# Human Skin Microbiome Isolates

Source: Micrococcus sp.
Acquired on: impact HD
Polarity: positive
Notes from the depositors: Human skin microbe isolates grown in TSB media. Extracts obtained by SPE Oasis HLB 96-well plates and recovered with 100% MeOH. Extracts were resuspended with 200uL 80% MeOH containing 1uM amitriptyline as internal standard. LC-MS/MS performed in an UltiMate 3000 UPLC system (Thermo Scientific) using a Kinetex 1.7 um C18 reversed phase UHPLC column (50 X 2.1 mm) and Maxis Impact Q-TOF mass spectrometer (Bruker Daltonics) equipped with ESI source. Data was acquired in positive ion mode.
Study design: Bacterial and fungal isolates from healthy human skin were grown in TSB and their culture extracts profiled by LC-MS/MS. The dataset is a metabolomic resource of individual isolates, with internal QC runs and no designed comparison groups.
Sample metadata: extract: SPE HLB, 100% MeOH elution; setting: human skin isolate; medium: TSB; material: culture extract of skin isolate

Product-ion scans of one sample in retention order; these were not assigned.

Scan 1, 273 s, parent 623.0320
M/Z = 623.0314; 558.0150; 541.0078; 540.0040; 477.9846; 475.9897; 457.9780; 455.9823; 415.9667; 413.9708; 395.9590; 393.9640; 353.9471; 351.9522; 331.9435; 290.9157; 289.9315
relative abundance = 1000; 300; 90; 883; 317; 204; 55; 143; 102; 139; 43; 173; 41; 70; 83; 39; 75

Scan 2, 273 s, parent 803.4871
M/Z = 803.4863; 439.1984; 438.1921; 437.1891; 392.2070; 391.2012; 389.2147; 263.1241; 171.0571; 129.0770; 127.0626
relative abundance = 1000; 15; 76; 332; 82; 330; 22; 21; 18; 20; 18

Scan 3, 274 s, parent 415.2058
M/Z = 135.0556; 120.0621; 119.0589; 107.0576; 91.0236
relative abundance = 138; 109; 1000; 110; 48

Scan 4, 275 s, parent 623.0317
M/Z = 623.0317; 558.0148; 541.0061; 540.0040; 478.9874; 477.9850; 475.9893; 457.9779; 455.9831; 415.9659; 413.9717; 395.9621; 393.9636; 373.9537; 353.9495; 351.9517; 331.9435; 289.9306; 269.9232
relative abundance = 983; 303; 83; 1000; 43; 352; 212; 51; 180; 127; 121; 41; 235; 44; 49; 91; 108; 48; 49

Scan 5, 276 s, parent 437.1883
M/Z = 437.1877; 421.1828; 416.1887; 415.1848; 399.1737; 398.1771; 397.1739; 375.1914
relative abundance = 136; 44; 61; 242; 45; 242; 1000; 61

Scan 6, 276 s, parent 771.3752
M/Z = 416.1883; 415.1854; 399.1750; 398.1773; 397.1741
relative abundance = 57; 226; 69; 255; 1000

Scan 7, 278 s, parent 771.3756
M/Z = 416.1887; 415.1853; 399.1742; 398.1774; 397.1742
relative abundance = 60; 233; 68; 261; 1000

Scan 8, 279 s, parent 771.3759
M/Z = 416.1908; 415.1842; 399.1730; 398.1759; 397.1742
relative abundance = 81; 283; 67; 245; 1000

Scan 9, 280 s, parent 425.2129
M/Z = 294.1120; 280.1320; 267.1187; 266.1154; 248.1031; 213.0487; 185.0512; 167.0394
relative abundance = 47; 82; 197; 1000; 100; 148; 183; 66

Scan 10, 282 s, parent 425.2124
M/Z = 294.1116; 281.1364; 280.1317; 267.1175; 266.1157; 248.1036; 213.0481; 195.0379; 185.0511; 167.0393; 148.9897; 130.9770
relative abundance = 43; 42; 222; 216; 1000; 110; 209; 57; 296; 107; 57; 73

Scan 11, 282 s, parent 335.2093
M/Z = 335.2079; 333.1912; 148.9891; 130.9763; 127.0143; 123.0529
relative abundance = 1000; 268; 57; 69; 53; 53

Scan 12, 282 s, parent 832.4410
M/Z = 832.4403; 830.4491; 829.5256; 814.4498; 690.3299; 674.3394; 491.2114; 473.2091; 406.2048; 364.1985; 341.1710; 336.1794; 263.1237; 249.1037; 244.1123; 226.1014; 193.0824; 187.0879; 155.0560; 148.9883; 129.0784; 86.0675
relative abundance = 1000; 55; 9; 9; 19; 11; 16; 10; 10; 24; 30; 9; 13; 9; 16; 16; 9; 11; 21; 12; 12; 10

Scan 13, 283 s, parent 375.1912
M/Z = 375.1908; 360.1919; 359.1893; 358.1869; 345.1693; 344.1648; 343.1624; 319.1251; 302.1203; 223.0336; 211.0610; 195.0622; 179.0321; 167.0021; 154.9923; 148.9864; 130.9759
relative abundance = 1000; 66; 242; 900; 46; 148; 493; 110; 53; 46; 219; 40; 52; 37; 44; 38; 81

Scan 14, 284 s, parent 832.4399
M/Z = 832.4398; 830.5217; 830.4552; 616.3445; 437.1853; 435.1983; 355.1594; 341.1718; 299.2476; 263.1269; 244.1135; 197.1162; 187.0098; 173.0682; 150.9848; 115.0562
relative abundance = 1000; 47; 87; 29; 40; 23; 29; 83; 29; 44; 81; 34; 23; 25; 35; 24

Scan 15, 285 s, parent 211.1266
M/Z = 211.1266; 209.1355; 194.1023; 185.0509; 183.1283; 179.0871; 166.9996; 166.1027; 155.1307; 154.0514; 153.0430; 138.1043; 130.9765; 127.0614; 114.0646; 112.0018; 98.0306; 92.9904; 86.0657; 72.0475; 72.0116; 70.0313
relative abundance = 1000; 140; 75; 90; 348; 81; 80; 220; 150; 688; 176; 612; 205; 86; 215; 104; 628; 95; 129; 96; 83; 544

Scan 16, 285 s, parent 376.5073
M/Z = 360.1949; 359.1910; 358.1877; 344.1661; 343.1642; 319.1279; 302.1196; 223.0309; 211.1262; 211.0601; 167.0004; 154.9969; 148.9882; 130.9773
relative abundance = 78; 190; 1000; 88; 302; 168; 72; 84; 41; 323; 61; 55; 91; 141

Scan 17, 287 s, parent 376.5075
M/Z = 360.1884; 359.1923; 358.1869; 343.1643; 319.1277; 256.2213; 255.2178; 223.0317; 211.0619; 166.9992; 148.9908; 130.9768
relative abundance = 94; 181; 1000; 187; 146; 63; 86; 153; 201; 84; 148; 188

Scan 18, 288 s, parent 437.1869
M/Z = 437.1862; 435.2697; 398.1781; 397.1730; 395.1474; 326.2032; 312.2432; 303.1081; 291.1839; 280.1320; 266.2334; 229.1401; 223.0310; 213.0491; 212.0622; 205.0166; 197.1087; 183.1296; 171.0412; 140.0465; 130.9785; 129.0800
relative abundance = 1000; 270; 77; 307; 62; 68; 63; 75; 66; 318; 114; 130; 86; 92; 66; 62; 73; 59; 95; 81; 62; 119

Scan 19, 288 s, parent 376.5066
M/Z = 374.3193; 359.1913; 358.1884; 343.1628; 256.2207; 255.2179; 223.0327; 211.0607; 148.9894
relative abundance = 119; 49; 222; 74; 164; 1000; 45; 48; 54

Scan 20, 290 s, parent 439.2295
M/Z = 437.1872; 308.1265; 281.1356; 280.1316; 213.0492; 212.0642; 195.0385; 185.0521; 167.0383
relative abundance = 120; 75; 227; 1000; 137; 45; 43; 182; 47

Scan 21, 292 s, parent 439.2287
M/Z = 437.1888; 397.1696; 308.1261; 281.1364; 280.1314; 214.0524; 213.0479; 195.0352; 185.0510; 167.0379
relative abundance = 302; 52; 104; 226; 1000; 42; 151; 61; 240; 74

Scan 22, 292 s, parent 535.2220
M/Z = 533.3759; 532.3735; 481.1901; 479.1909; 463.1906; 462.1889; 461.1841; 444.1729; 443.1706; 423.1655; 405.1534; 385.1512; 281.1351; 280.1320; 263.1248; 197.1073; 148.9872; 130.9764; 129.0757; 120.0539; 84.0487; 70.0314
relative abundance = 409; 134; 73; 171; 125; 266; 1000; 98; 321; 177; 134; 61; 70; 454; 183; 72; 59; 105; 124; 68; 96; 62

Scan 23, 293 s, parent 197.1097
M/Z = 197.1088; 195.0952; 180.0821; 169.1117; 155.0557; 154.0505; 153.0429; 141.1150; 137.0462; 124.0860; 119.0209; 105.0064; 98.0311; 92.9908; 91.0227; 72.0470; 70.0319
relative abundance = 475; 90; 92; 281; 96; 1000; 130; 95; 87; 369; 66; 119; 412; 68; 86; 196; 490

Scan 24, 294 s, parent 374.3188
M/Z = 359.1901; 358.1874; 344.1719; 343.1645; 319.1252; 256.2219; 255.2178; 211.0610; 148.9904; 130.9766
relative abundance = 85; 358; 44; 168; 56; 156; 1000; 41; 73; 56

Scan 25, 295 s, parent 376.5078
M/Z = 374.3169; 360.1916; 359.1877; 358.1868; 343.1624; 333.1781; 319.2078; 319.1273; 318.1505; 269.2320; 256.2235; 255.2177; 223.0312; 221.0675; 211.0572; 197.9758; 167.0000; 154.9887; 148.9900; 137.1079; 130.9763; 81.0388
relative abundance = 97; 160; 276; 1000; 264; 124; 150; 112; 97; 92; 209; 688; 366; 84; 190; 109; 104; 431; 227; 79; 277; 116

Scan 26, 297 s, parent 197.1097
M/Z = 197.1101; 169.1127; 155.0575; 154.0511; 153.0417; 141.1127; 124.0859; 111.9986; 105.0051; 100.0460; 98.0305; 91.0248; 72.0469; 70.0320
relative abundance = 466; 309; 68; 1000; 136; 145; 456; 53; 90; 161; 670; 119; 58; 300

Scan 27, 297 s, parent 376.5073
M/Z = 359.1905; 358.1869; 345.1642; 344.1675; 343.1645; 333.1849; 319.1259; 269.2349; 256.2226; 255.2154; 223.0309; 211.0611; 166.9982; 154.9870; 148.9895; 136.0500; 132.0765; 130.9764
relative abundance = 132; 1000; 78; 67; 181; 66; 86; 114; 65; 217; 160; 171; 100; 370; 200; 74; 93; 334

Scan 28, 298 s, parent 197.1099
M/Z = 197.1104; 170.1142; 169.1127; 154.0503; 153.0451; 141.1205; 127.0588; 124.0858; 100.0455; 98.0305; 72.0474; 70.0324
relative abundance = 415; 63; 468; 1000; 150; 66; 61; 250; 68; 707; 226; 299

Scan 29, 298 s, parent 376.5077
M/Z = 374.3159; 359.1916; 358.1870; 343.1646; 333.1775; 325.8511; 319.1297; 303.0055; 302.1229; 269.2316; 255.2187; 223.0299; 211.0601; 167.0001; 154.9884; 148.9881; 136.0525; 132.0753; 130.9796; 112.9654; 98.9555; 70.0319
relative abundance = 166; 308; 1000; 213; 117; 131; 313; 125; 158; 341; 448; 146; 246; 206; 277; 239; 93; 203; 292; 221; 128; 94

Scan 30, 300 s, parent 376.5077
M/Z = 374.3260; 359.1845; 358.1886; 344.1582; 343.1639; 319.1229; 303.1237; 269.2343; 255.2152; 223.0325; 211.0614; 166.9997; 166.9557; 154.9873; 148.9902; 134.0705; 132.0779; 130.9772
relative abundance = 89; 160; 1000; 105; 162; 113; 111; 287; 166; 165; 165; 134; 76; 188; 288; 101; 225; 129

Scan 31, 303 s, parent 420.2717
M/Z = 344.2162; 313.2478; 312.2412; 299.2460; 266.2382; 238.2382; 196.0443; 181.0121; 180.0201; 179.0173; 167.0024; 160.0208; 148.9900; 133.0072; 132.0232; 130.9768; 122.0010; 119.9853; 106.9875; 95.0572; 88.9752; 73.9730
relative abundance = 128; 46; 260; 83; 51; 43; 236; 51; 98; 1000; 59; 67; 114; 86; 45; 146; 111; 271; 104; 40; 77; 44

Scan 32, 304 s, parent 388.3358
M/Z = 374.1858; 347.1925; 299.1487; 270.2414; 269.2357; 255.2199; 191.0742; 171.0544; 160.0544; 145.0780; 134.0401; 133.0412; 130.9754; 119.0612; 71.0510
relative abundance = 51; 127; 40; 136; 1000; 108; 47; 47; 218; 41; 49; 40; 43; 69; 40

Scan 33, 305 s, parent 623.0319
M/Z = 623.0313; 620.3819; 558.0153; 541.0057; 540.0033; 478.9821; 477.9855; 475.9902; 457.9798; 455.9815; 415.9662; 413.9703; 393.9632; 373.9569; 353.9470; 351.9510; 331.9444; 290.9150; 289.9297
relative abundance = 999; 55; 299; 95; 1000; 44; 342; 199; 61; 191; 133; 148; 209; 42; 42; 90; 111; 41; 47

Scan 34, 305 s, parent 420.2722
M/Z = 344.2162; 313.2474; 312.2430; 300.2498; 299.2464; 266.2356; 242.2341; 205.0206; 196.0449; 181.0151; 180.0195; 179.0171; 178.0335; 166.9999; 160.0197; 148.9883; 133.0067; 130.9760; 122.0023; 119.9852; 106.9878; 88.9746
relative abundance = 66; 59; 263; 53; 148; 61; 45; 42; 181; 74; 45; 1000; 78; 45; 68; 190; 95; 172; 89; 256; 130; 50

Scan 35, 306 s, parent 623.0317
M/Z = 623.0320; 620.3823; 558.0158; 541.0054; 540.0038; 478.9832; 477.9848; 475.9889; 457.9765; 455.9836; 415.9673; 413.9711; 395.9608; 393.9640; 353.9462; 351.9501; 331.9453; 289.9309; 269.9236
relative abundance = 992; 76; 327; 103; 1000; 45; 352; 201; 67; 191; 144; 130; 46; 201; 49; 69; 107; 54; 42

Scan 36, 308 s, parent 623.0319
M/Z = 623.0317; 620.3824; 558.0161; 541.0047; 540.0042; 478.9895; 477.9846; 475.9903; 457.9754; 455.9822; 415.9655; 413.9696; 393.9635; 373.9566; 351.9502; 331.9441; 290.9158; 289.9320
relative abundance = 1000; 81; 315; 102; 967; 42; 371; 200; 57; 193; 127; 124; 213; 48; 76; 118; 43; 60

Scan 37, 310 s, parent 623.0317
M/Z = 623.0317; 558.0147; 541.0063; 540.0042; 477.9863; 475.9897; 457.9789; 455.9827; 415.9673; 413.9725; 393.9643; 353.9470; 351.9507; 331.9439; 289.9319; 269.9234
relative abundance = 1000; 268; 114; 870; 339; 182; 49; 182; 150; 102; 185; 45; 69; 98; 59; 40

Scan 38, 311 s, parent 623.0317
M/Z = 623.0319; 558.0153; 541.0069; 540.0042; 478.9806; 477.9849; 475.9901; 457.9787; 455.9830; 415.9674; 413.9699; 395.9578; 393.9648; 373.9566; 353.9456; 351.9518; 331.9444; 289.9315; 269.9235
relative abundance = 911; 313; 94; 1000; 40; 375; 220; 54; 180; 146; 135; 43; 186; 42; 41; 98; 111; 67; 43

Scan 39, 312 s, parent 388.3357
M/Z = 388.3339; 285.2589; 284.2549; 283.2507; 150.0886; 132.0768; 114.0643; 70.0323
relative abundance = 105; 43; 243; 1000; 81; 668; 126; 43

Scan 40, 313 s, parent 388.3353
M/Z = 388.3343; 284.2542; 283.2504; 150.0889; 133.0800; 132.0772; 114.0639; 88.0453
relative abundance = 168; 283; 1000; 79; 60; 696; 105; 85

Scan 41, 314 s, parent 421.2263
M/Z = 421.2259; 419.2639; 419.1803; 393.9657; 381.1819; 322.1315; 321.1333; 290.9142; 223.0344; 221.0366; 205.0189; 203.0260; 187.0090; 167.0015; 148.9886; 146.9586; 140.0452; 130.9770; 120.0571; 105.0046
relative abundance = 1000; 62; 375; 66; 45; 135; 504; 43; 51; 370; 86; 111; 51; 151; 247; 435; 109; 285; 47; 54

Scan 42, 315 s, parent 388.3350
M/Z = 388.3366; 284.2543; 283.2509; 150.0892; 133.0811; 132.0767; 114.0637; 88.0458
relative abundance = 178; 251; 1000; 68; 46; 709; 61; 61

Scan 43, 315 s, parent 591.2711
M/Z = 385.1732; 325.1309; 310.2689; 309.2705; 309.1571; 309.1278; 308.1226; 307.1176; 244.0709
relative abundance = 47; 89; 243; 613; 47; 64; 202; 1000; 58

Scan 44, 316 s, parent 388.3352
M/Z = 388.3355; 284.2570; 283.2506; 225.0257; 150.0894; 133.0802; 132.0770; 114.0643; 88.0439; 70.0306
relative abundance = 155; 201; 1000; 53; 52; 69; 814; 103; 55; 45

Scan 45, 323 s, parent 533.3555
M/Z = 533.3542; 531.3602; 531.3029; 530.3561; 421.2236; 404.1946; 278.1554; 263.1218; 171.0444
relative abundance = 1000; 173; 32; 53; 128; 61; 36; 31; 30

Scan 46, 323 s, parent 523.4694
M/Z = 523.4696; 521.3083; 521.2578; 521.2198; 520.2841; 315.1793; 148.9874; 97.0734; 95.0584
relative abundance = 133; 1000; 53; 95; 59; 69; 68; 51; 94

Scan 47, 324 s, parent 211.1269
M/Z = 211.1264; 197.1079; 185.0504; 183.1274; 166.1045; 155.1326; 154.0508; 153.0455; 140.0265; 138.1041; 125.0478; 114.0637; 111.0537; 110.0323; 98.0303; 97.0358; 96.0505; 86.0661; 72.0115; 70.0312
relative abundance = 746; 51; 102; 194; 58; 127; 730; 129; 77; 562; 51; 280; 62; 58; 1000; 75; 70; 244; 90; 363

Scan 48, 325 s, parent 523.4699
M/Z = 523.4669; 521.3094; 521.2329; 520.3330; 463.3063; 411.1711; 408.2050; 374.1832; 129.0783; 123.0915; 97.0748
relative abundance = 180; 1000; 61; 164; 55; 60; 67; 56; 47; 58; 59

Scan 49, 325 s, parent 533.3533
M/Z = 533.3539; 531.3586; 530.3479; 421.2260; 412.1616; 411.6696; 411.1667; 404.2032; 292.0648; 278.1608; 238.0597; 148.9894; 115.0596
relative abundance = 1000; 119; 71; 121; 29; 31; 29; 90; 35; 24; 26; 31; 24

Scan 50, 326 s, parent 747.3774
M/Z = 747.3778; 731.3760; 730.3745; 692.3171; 691.3140; 584.2618; 583.2503; 569.2869; 568.2840; 538.3043; 537.2991; 536.2881; 534.2761; 519.2875; 518.2777; 517.2742; 489.2763; 372.1653; 353.1505; 315.0937; 211.0617; 195.0648
relative abundance = 1000; 13; 28; 12; 25; 8; 14; 10; 27; 8; 28; 8; 12; 11; 21; 15; 14; 8; 12; 8; 35; 30

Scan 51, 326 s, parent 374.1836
M/Z = 374.1833; 366.6805; 366.1859; 365.6812; 359.1690; 358.6717; 358.1691; 357.6857; 350.1721; 349.6693; 347.1535; 346.1571; 344.6527; 344.1550; 342.1553; 335.6555; 330.1385; 283.2500; 195.0645; 150.0745; 149.0726; 148.0659
relative abundance = 866; 68; 353; 678; 233; 539; 1000; 62; 117; 223; 53; 82; 78; 125; 58; 55; 58; 296; 54; 52; 315; 120

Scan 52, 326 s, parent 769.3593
M/Z = 769.3593; 767.4421; 767.3503; 755.3599; 754.3546; 753.3532; 752.3554; 751.3480; 590.2682; 575.2690; 574.2704; 561.2627; 560.2891; 559.2742; 558.2716; 557.2649; 556.2628; 544.2513; 543.2542; 541.2744; 540.2724; 515.2178
relative abundance = 1000; 17; 16; 19; 34; 134; 311; 208; 47; 29; 60; 18; 20; 57; 79; 42; 127; 17; 27; 17; 26; 21

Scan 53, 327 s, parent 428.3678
M/Z = 428.3688; 310.2711; 309.2676
relative abundance = 105; 208; 1000

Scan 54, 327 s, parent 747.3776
M/Z = 747.3776; 731.3781; 730.3741; 692.3173; 691.3157; 584.2599; 583.2498; 569.2841; 568.2838; 538.3057; 537.3005; 535.2817; 534.2785; 519.2845; 518.2833; 517.2802; 489.2794; 371.1608; 353.1506; 285.1351; 211.0614; 195.0653
relative abundance = 1000; 14; 28; 13; 28; 12; 15; 10; 30; 12; 30; 11; 11; 13; 22; 13; 12; 13; 16; 8; 25; 25

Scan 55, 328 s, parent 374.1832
M/Z = 374.1827; 366.6812; 366.1832; 365.6794; 359.1681; 358.6712; 358.1699; 357.1786; 350.6709; 350.1729; 349.6685; 346.1490; 344.6572; 344.1541; 338.1510; 330.1382; 283.2508; 212.0677; 195.0642; 149.0724; 148.0635; 138.9994
relative abundance = 807; 75; 375; 588; 201; 612; 1000; 116; 66; 129; 131; 78; 91; 256; 98; 97; 85; 72; 108; 354; 88; 67

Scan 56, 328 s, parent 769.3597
M/Z = 769.3578; 767.4571; 754.3591; 753.3596; 752.3566; 751.3536; 695.2848; 590.2693; 575.2806; 574.2711; 560.2723; 559.2673; 558.2715; 557.2564; 556.2574; 543.2528; 515.2256; 509.4629; 455.2000
relative abundance = 1000; 15; 45; 101; 233; 116; 22; 25; 15; 49; 20; 36; 119; 29; 39; 30; 28; 18; 25

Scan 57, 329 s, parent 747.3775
M/Z = 747.3774; 730.3751; 691.3119; 603.5330; 584.2637; 583.2497; 568.2826; 538.3010; 537.3019; 534.2735; 520.2929; 519.2825; 518.2805; 517.2715; 489.2809; 462.2167; 371.1563; 353.1421; 316.0981; 211.0606; 195.0671; 194.9834
relative abundance = 1000; 26; 32; 17; 11; 10; 25; 13; 30; 13; 22; 12; 21; 15; 17; 14; 14; 13; 10; 21; 26; 13

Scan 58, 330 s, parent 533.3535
M/Z = 533.3547; 531.3624; 531.2898; 530.3479; 515.3420; 422.2225; 421.2213; 408.3347; 404.1960; 312.2878; 311.2836; 309.2700; 102.0614; 70.0312
relative abundance = 1000; 125; 35; 40; 20; 42; 108; 40; 58; 62; 452; 32; 53; 22

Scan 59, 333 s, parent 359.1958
M/Z = 343.1627; 196.0686; 195.0652; 193.0496; 180.0413; 167.0689; 162.0823; 161.0728; 154.0166; 153.0147; 147.0585; 140.0006; 138.9970; 133.0759; 119.0588; 105.0410
relative abundance = 110; 140; 1000; 108; 49; 64; 347; 130; 41; 311; 53; 59; 684; 149; 44; 41

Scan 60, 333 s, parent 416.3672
M/Z = 416.3662; 298.2702; 297.2673; 284.2547; 283.2505
relative abundance = 84; 229; 1000; 274; 886

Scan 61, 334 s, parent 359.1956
M/Z = 343.1663; 197.0625; 196.0683; 195.0653; 193.0495; 179.0325; 167.0313; 163.0860; 162.0822; 161.0745; 153.0506; 153.0137; 143.0634; 140.0042; 138.9967; 133.0759; 119.0585; 105.0414
relative abundance = 117; 49; 158; 1000; 114; 56; 40; 44; 277; 121; 41; 283; 48; 56; 667; 100; 58; 43

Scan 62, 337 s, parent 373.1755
M/Z = 373.1745; 358.1512; 209.0450; 196.0690; 195.0649; 193.0491; 181.0480; 180.0399; 179.0858; 178.0776; 177.0704; 167.0671; 167.0309; 162.0817; 161.0740; 153.0142; 150.0809; 149.0735; 147.0575; 138.9971; 133.0760; 105.0414
relative abundance = 392; 49; 73; 176; 1000; 114; 115; 56; 159; 151; 148; 60; 58; 355; 204; 411; 85; 157; 78; 448; 192; 51

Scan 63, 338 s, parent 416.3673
M/Z = 416.3672; 312.2874; 311.2834; 150.0896; 133.0801; 132.0769; 114.0646
relative abundance = 257; 289; 1000; 70; 81; 770; 93
